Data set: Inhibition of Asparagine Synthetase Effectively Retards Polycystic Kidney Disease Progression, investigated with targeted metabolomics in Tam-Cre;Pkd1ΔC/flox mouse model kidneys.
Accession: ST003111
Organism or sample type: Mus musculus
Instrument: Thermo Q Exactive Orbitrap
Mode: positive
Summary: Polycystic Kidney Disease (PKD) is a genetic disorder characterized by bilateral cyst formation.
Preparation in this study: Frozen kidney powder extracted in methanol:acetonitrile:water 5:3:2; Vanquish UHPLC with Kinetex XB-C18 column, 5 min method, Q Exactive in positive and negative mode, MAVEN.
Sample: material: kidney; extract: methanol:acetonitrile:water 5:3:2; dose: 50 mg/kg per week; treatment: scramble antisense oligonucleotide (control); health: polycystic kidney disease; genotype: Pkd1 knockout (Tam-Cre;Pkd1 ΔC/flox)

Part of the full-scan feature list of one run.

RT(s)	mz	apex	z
163	270.316	1.1e5	-
163	360.362	9.8e5	1
163	182.985	5.9e5	1
163	658.510	3.8e5	1
163	455.393	1.4e5	-
163	702.536	1.3e5	1
163	96.068	3.1e5	-
164	619.439	1.3e5	1
164	216.151	1.1e5	-
164	97.076	1.0e6	-
164	614.484	7.7e5	1
164	151.098	3.3e5	-
164	430.389	1.6e5	-
164	570.458	1.5e6	-
164	575.413	2.7e5	1
164	150.103	1.5e5	-
164	115.087	1.3e5	-
164	124.051	1.1e5	-
164	572.464	1.0e5	-
164	352.321	8.1e4	-
165	464.358	8.4e4	-
165	571.461	4.3e5	-
166	531.387	3.8e5	1
166	316.230	1.1e5	-
166	443.334	2.2e6	1
166	487.361	9.6e5	1
166	527.435	7.4e5	1
166	239.149	8.7e4	-
166	503.335	8.6e4	-
166	465.378	8.3e4	-
167	399.308	1.4e6	1
167	377.326	6.5e5	1
167	195.123	1.6e5	-
167	422.384	1.4e5	1
167	421.352	1.1e5	1
167	171.138	1.0e5	-
167	99.014	8.1e4	-
167	807.069	7.9e4	-
167	459.308	7.8e4	-
167	420.332	1.2e6	1
167	425.287	1.0e6	1
167	378.358	1.3e5	-
167	446.348	9.7e4	-
168	111.020	7.9e5	-
168	351.330	2.5e5	-
168	376.342	1.2e5	-
168	356.285	1.8e5	-
168	782.062	7.9e4	-
168	552.483	7.9e4	-
169	350.326	1.2e6	-
169	355.282	8.0e5	-
169	796.077	1.1e5	-
169	554.176	4.5e5	1
169	333.300	2.8e5	1
169	371.101	1.2e5	-
169	793.561	1.2e5	-
169	818.568	1.1e5	-
170	450.379	3.9e5	1
171	794.062	9.4e4	-
171	286.229	1.3e5	-
172	96.068	3.0e5	-
172	400.378	1.4e5	-
172	499.371	9.7e4	2
172	269.226	8.4e4	-
172	87.092	1.4e6	1
172	128.118	1.2e6	-
172	110.071	1.2e6	-
172	101.071	1.0e6	1
172	97.076	9.7e5	-
172	155.129	2.4e5	-
172	115.087	1.5e5	-
173	123.079	8.9e5	-
173	477.358	1.1e5	2
174	530.324	1.1e5	1
174	98.512	6.9e5	-
174	111.020	6.8e5	-
174	628.500	1.4e5	1
175	97.076	1.2e6	-
175	140.082	1.8e6	-
175	110.071	1.4e6	-
175	123.079	9.7e5	-
175	126.103	9.5e5	-
175	111.092	8.6e5	-
175	122.071	6.9e5	-
175	101.035	6.7e5	-
175	98.071	3.9e5	-
175	136.087	3.9e5	-
175	151.098	3.7e5	-
175	100.040	2.2e5	-
175	108.068	1.9e5	-
175	138.066	1.8e5	-
175	169.145	1.7e5	-
175	121.064	1.5e5	-
175	142.098	1.5e5	-
175	117.066	1.3e5	-
175	154.097	1.2e5	-
175	154.134	1.1e5	-
175	181.108	9.6e4	-
175	142.134	9.2e4	-
175	159.067	8.6e4	-
